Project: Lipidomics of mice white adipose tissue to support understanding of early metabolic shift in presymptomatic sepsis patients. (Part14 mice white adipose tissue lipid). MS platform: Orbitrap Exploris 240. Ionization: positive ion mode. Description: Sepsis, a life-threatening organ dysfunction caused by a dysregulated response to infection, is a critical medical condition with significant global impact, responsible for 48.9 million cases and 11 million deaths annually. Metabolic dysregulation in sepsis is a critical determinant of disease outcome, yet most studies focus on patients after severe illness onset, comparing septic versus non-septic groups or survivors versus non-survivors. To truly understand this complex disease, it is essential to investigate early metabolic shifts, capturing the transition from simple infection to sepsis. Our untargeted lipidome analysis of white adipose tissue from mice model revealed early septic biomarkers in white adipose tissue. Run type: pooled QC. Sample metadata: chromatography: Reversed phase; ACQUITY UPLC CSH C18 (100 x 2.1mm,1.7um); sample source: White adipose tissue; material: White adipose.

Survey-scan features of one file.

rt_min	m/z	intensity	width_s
9.46	1148.214	7.3e5	16
9.47	1132.201	1.3e6	18
9.48	730.574	1.5e6	10
9.48	763.236	1.4e6	11
9.49	835.220	8.3e6	8
9.49	1162.233	3.3e6	14
9.49	1160.233	3.0e6	13
9.49	854.247	9.0e5	39
9.50	986.234	1.6e6	10
9.50	1147.217	9.3e5	14
9.50	687.497	8.7e5	12
9.51	700.528	5.3e6	10
9.51	765.598	8.4e5	5
9.52	682.542	2.5e6	12
9.52	757.622	1.5e6	8
9.52	772.583	1.1e6	17
9.52	706.573	8.8e5	8
9.53	798.542	6.4e6	10
9.53	850.555	1.4e6	10
9.53	987.234	1.1e6	12
9.54	1148.304	1.2e6	10
9.54	851.305	1.1e6	10
9.54	919.559	9.7e5	12
9.56	860.329	5.2e6	12
9.56	819.199	4.0e6	8
9.56	984.239	1.8e6	18
9.56	429.089	1.8e6	8
9.56	1185.855	1.6e6	7
9.56	771.576	1.4e6	10
9.56	227.451	8.4e5	10
9.56	814.053	8.1e5	8
9.56	912.527	7.5e5	14
9.57	741.195	7.9e6	10
9.57	742.195	6.2e6	9
9.57	743.194	5.6e6	8
9.57	299.062	5.1e6	8
9.57	359.028	2.8e6	10
9.57	415.037	1.5e6	7
9.57	445.120	1.4e6	10
9.57	1159.847	1.4e6	5
9.57	803.256	1.4e6	3
9.57	818.639	1.1e6	10
9.57	859.305	1.1e6	14
9.57	758.624	9.8e5	8
9.57	727.546	7.3e5	6
9.57	225.043	7.2e5	10
9.57	798.594	6.8e5	14
9.58	874.343	5.7e6	10
9.58	801.161	4.3e6	11
9.58	355.070	3.4e6	8
9.58	503.108	2.3e6	5
9.58	1076.285	2.3e6	10
9.58	986.309	2.0e6	9
9.58	1074.287	1.5e6	12
9.58	204.573	1.3e6	10
9.58	268.978	1.3e6	7
9.58	399.770	1.2e6	12
9.58	971.296	1.2e6	14
9.58	204.823	1.2e6	8
9.58	844.293	1.0e6	8
9.58	832.292	1.0e6	12
9.58	205.072	8.6e5	8
9.58	205.067	7.0e5	8
9.59	982.311	6.8e6	13
9.59	861.331	3.8e6	11
9.59	779.559	2.0e6	9
9.59	839.211	2.0e6	13
9.59	833.673	1.8e6	11
9.59	1151.366	1.3e6	7
9.59	285.010	1.1e6	9
9.59	204.567	8.9e5	10
9.59	1062.216	7.8e5	17
9.59	430.090	6.6e5	10
9.60	891.211	6.3e6	14
9.60	864.266	5.8e6	10
9.60	819.178	5.8e6	10
9.60	203.086	3.0e6	9
9.60	931.252	2.3e6	10
9.60	844.536	2.3e6	11
9.60	932.202	1.5e6	14
9.60	965.229	1.1e6	9
9.60	833.295	1.0e6	6
9.60	804.261	8.8e5	8
9.60	920.562	6.5e5	8
9.61	783.068	2.4e6	5
9.61	845.292	1.4e6	12
9.61	819.635	8.5e5	9
9.61	823.224	7.9e5	5
9.61	632.525	6.8e5	17
9.61	341.018	6.2e5	8
9.62	911.221	1.4e6	13
9.62	752.559	1.0e6	7
9.62	834.678	9.9e5	13
9.62	864.319	9.0e5	12
9.62	934.201	8.3e5	14
9.62	987.309	7.0e5	6
9.63	983.312	6.6e6	10
9.63	948.178	1.9e6	10
9.63	947.181	1.7e6	10
9.63	910.225	1.5e6	12
9.63	909.230	1.4e6	11
9.63	878.340	1.1e6	10
9.63	983.244	9.8e5	8
9.63	683.544	9.6e5	12
9.63	449.435	9.2e5	6
9.63	972.292	9.0e5	5
9.63	876.182	8.8e5	8
9.64	931.199	1.4e6	13
9.64	805.161	1.0e6	6
9.64	281.051	9.1e5	12
9.65	954.282	7.3e6	8
9.65	1045.204	6.5e6	12
9.65	1047.202	3.9e6	12
9.65	985.238	1.8e6	16
9.65	703.215	1.7e6	51
9.65	933.202	1.2e6	16
9.65	920.201	9.8e5	5
9.65	628.494	8.9e5	7
9.66	936.306	2.7e6	9
9.66	969.298	2.6e6	15
9.66	968.295	2.3e6	16
9.66	875.183	9.5e5	10
9.66	966.231	8.0e5	7
9.66	1029.298	7.0e5	6
9.67	937.307	2.8e6	8
9.67	1101.266	1.8e6	10
9.67	1057.331	1.5e6	8
9.69	1000.268	8.2e6	9
9.69	1028.173	2.4e6	20
9.69	1103.265	1.2e6	12
9.69	894.301	8.5e5	12
9.70	1056.331	1.4e6	8
9.70	556.530	9.6e5	9
9.71	1028.297	8.3e5	7
9.72	1102.264	1.9e6	12
9.72	1100.267	1.8e6	10
9.75	611.609	2.5e6	10
9.75	768.554	1.1e6	11
9.75	1180.188	7.5e5	11
9.75	1178.187	7.5e5	9
9.76	520.509	6.9e6	9
9.76	1146.215	1.3e6	8
9.76	576.475	9.3e5	8
9.77	560.502	4.3e6	8
9.77	1132.201	2.4e6	10
9.77	587.465	1.6e6	8
9.77	603.439	1.1e6	8
9.78	1005.254	1.3e6	12
9.78	726.542	1.1e6	12
9.78	1179.189	6.3e5	14
9.80	1160.232	3.6e6	10
9.80	1147.218	1.4e6	8
9.80	583.513	9.4e5	8
9.80	982.331	8.3e5	7
9.80	794.606	7.6e5	14
9.81	1134.199	2.3e6	9
9.81	953.304	1.0e6	12
9.82	952.301	9.0e5	10
9.82	980.334	8.1e5	28
9.83	966.317	8.2e5	31
9.84	832.582	3.6e6	9
9.84	808.584	2.5e6	10
9.84	929.267	2.2e6	8
9.84	848.556	9.0e5	8
9.85	790.560	3.0e6	9
9.85	907.242	1.3e6	8
9.85	224.128	1.1e6	50
9.85	895.299	8.1e5	4
9.85	814.535	6.1e5	9
9.86	863.254	9.2e5	12
9.87	920.112	1.2e6	10
9.87	894.096	1.1e6	4
9.87	1194.220	9.7e5	13
9.87	1164.136	6.2e5	13
9.88	895.094	1.0e6	9
9.88	630.194	6.4e5	17
9.89	877.160	5.1e6	12
9.90	921.204	3.0e6	9
9.90	899.139	3.0e6	11
9.90	920.203	2.9e6	10
9.90	909.202	1.1e6	9
9.90	1085.235	7.1e5	15
9.91	890.283	8.1e6	10
9.91	901.134	3.5e6	11
9.91	900.140	2.8e6	12
9.91	896.300	1.0e6	11
9.92	915.116	8.0e6	11
9.92	896.278	1.1e6	7
9.92	1195.220	1.1e6	12
9.92	841.215	7.4e5	10
9.94	836.616	4.1e6	10
9.94	940.232	2.9e6	11
9.94	862.253	1.1e6	9
9.95	908.197	1.1e6	10
9.96	594.244	6.5e5	7
9.97	837.620	2.3e6	11
9.97	1089.248	9.1e5	9
9.97	1065.133	7.8e5	9
9.97	1256.187	6.7e5	36
9.98	1072.234	3.5e6	10
